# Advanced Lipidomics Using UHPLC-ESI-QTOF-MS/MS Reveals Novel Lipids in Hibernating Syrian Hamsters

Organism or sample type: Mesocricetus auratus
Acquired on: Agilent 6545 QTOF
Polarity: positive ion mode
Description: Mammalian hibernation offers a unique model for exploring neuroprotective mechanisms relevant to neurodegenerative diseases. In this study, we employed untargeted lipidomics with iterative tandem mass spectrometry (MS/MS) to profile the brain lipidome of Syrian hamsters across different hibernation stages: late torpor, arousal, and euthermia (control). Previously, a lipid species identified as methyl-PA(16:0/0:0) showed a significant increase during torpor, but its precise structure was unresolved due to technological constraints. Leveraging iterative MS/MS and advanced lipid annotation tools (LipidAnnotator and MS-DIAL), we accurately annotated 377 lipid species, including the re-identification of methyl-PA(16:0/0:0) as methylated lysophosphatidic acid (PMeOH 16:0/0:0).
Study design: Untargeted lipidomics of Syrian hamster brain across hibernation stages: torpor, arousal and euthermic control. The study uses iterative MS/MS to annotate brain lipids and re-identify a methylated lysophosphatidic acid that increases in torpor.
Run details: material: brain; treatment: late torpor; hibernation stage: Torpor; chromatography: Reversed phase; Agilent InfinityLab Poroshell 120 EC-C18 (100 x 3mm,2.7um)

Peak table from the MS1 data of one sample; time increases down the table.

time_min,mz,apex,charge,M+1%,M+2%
7.38,457.320,5.7e3,1,31,-
7.38,800.635,3.3e3,1,50,-
7.38,902.648,3.1e3,-,-,-
7.38,694.565,2.9e3,-,-,-
7.38,834.564,1.6e3,1,63,-
7.38,1672.076,1.6e3,1,103,59
7.38,944.480,7.9e2,-,-,-
7.38,717.566,7.6e2,-,-,-
7.38,783.571,7.5e2,-,-,-
7.40,894.597,6.0e3,1,50,19
7.40,415.274,2.5e3,-,-,-
7.40,820.587,1.3e3,1,57,-
7.40,659.523,1.2e3,-,-,-
7.40,641.513,9.6e2,1,53,-
7.40,590.598,9.6e2,-,-,-
7.40,713.599,8.4e2,-,-,-
7.40,987.469,8.2e2,-,-,-
7.41,892.616,5.3e3,1,55,-
7.41,700.571,4.1e3,1,44,-
7.41,437.352,3.7e3,-,-,-
7.41,984.492,3.5e3,1,57,-
7.41,1090.437,1.4e3,1,71,-
7.41,624.502,1.2e3,1,51,-
7.41,699.550,8.6e2,-,-,-
7.41,559.431,7.6e2,-,-,-
7.41,896.479,7.4e2,1,51,-
7.43,804.611,6.3e3,1,50,-
7.43,682.556,3.2e3,1,48,24
7.43,695.591,1.4e3,1,55,-
7.43,699.518,1.0e3,-,-,-
7.43,666.603,7.8e2,1,55,-
7.43,739.618,7.6e2,-,-,-
7.45,818.601,2.7e3,1,52,-
7.45,910.477,1.2e3,-,-,-
7.45,862.663,1.2e3,1,58,-
7.45,874.496,9.9e2,-,-,-
7.45,722.676,8.9e2,-,-,-
7.45,574.461,8.2e2,-,-,-
7.45,435.378,7.5e2,-,-,-
7.46,844.525,1.2e3,1,73,-
7.46,896.645,8.0e2,-,-,-
7.46,1000.474,7.7e2,-,-,-
7.46,936.547,7.3e2,-,-,-
7.48,585.482,1.5e3,-,-,-
7.48,834.606,1.1e3,-,-,-
7.50,603.534,4.2e3,1,52,-
7.50,830.604,2.4e3,1,53,-
7.50,828.473,2.3e3,1,53,-
7.50,1574.911,7.5e2,1,75,-
7.53,720.554,1.1e3,-,-,-
7.53,797.530,1.1e3,1,57,-
7.55,1235.843,2.8e3,1,88,39
7.55,542.514,1.3e3,1,47,-
7.55,857.602,1.1e3,1,69,-
7.55,900.495,1.0e3,1,52,-
7.55,443.344,9.6e2,-,-,-
7.55,850.605,9.5e2,1,67,-
7.55,812.495,9.0e2,1,50,-
7.55,226.134,8.1e2,-,-,-
7.56,770.509,2.7e3,1,48,24
7.56,862.535,1.7e3,1,57,-
7.56,942.482,1.5e3,1,56,-
7.56,1194.816,1.1e3,1,77,-
7.56,794.530,8.7e2,-,-,-
7.56,799.548,7.5e2,-,-,-
7.56,829.014,7.4e2,-,-,-
7.58,468.488,1.6e3,-,-,-
7.58,839.514,1.4e3,1,65,-
7.58,755.037,9.0e2,-,-,-
7.58,1464.098,7.8e2,1,100,-
7.58,821.530,7.7e2,1,76,-
7.58,668.566,7.5e2,-,-,-
7.60,719.592,1.8e3,1,43,-
7.60,854.596,1.6e3,1,50,-
7.60,796.528,1.2e3,-,-,-
7.65,844.616,5.8e3,1,49,20
7.65,854.489,1.9e3,1,53,-
7.65,840.556,9.8e2,1,47,-
7.65,586.480,7.5e2,-,-,-
7.66,890.637,5.5e3,1,56,23
7.66,736.580,1.9e3,-,-,-
7.66,854.567,1.4e3,1,72,-
7.68,833.511,1.8e3,-,-,-
7.68,890.490,1.7e3,1,59,-
7.68,850.475,1.2e3,1,55,-
7.68,424.339,9.3e2,-,-,-
7.68,848.481,8.6e2,-,-,-
7.70,868.617,3.4e3,1,59,24
7.70,996.433,1.3e3,1,69,-
7.70,936.491,1.2e3,-,-,-
7.73,832.507,3.1e3,-,-,-
7.73,776.580,1.7e3,1,57,-
7.75,590.464,7.4e2,-,-,-
7.75,419.275,7.4e2,-,-,-
7.76,772.629,4.6e3,1,48,-
7.76,726.588,3.8e3,1,55,-
7.76,794.612,3.2e3,1,43,22
7.76,896.549,1.7e3,1,42,-
7.76,250.144,7.5e2,-,-,-
7.78,754.619,3.7e3,1,51,23
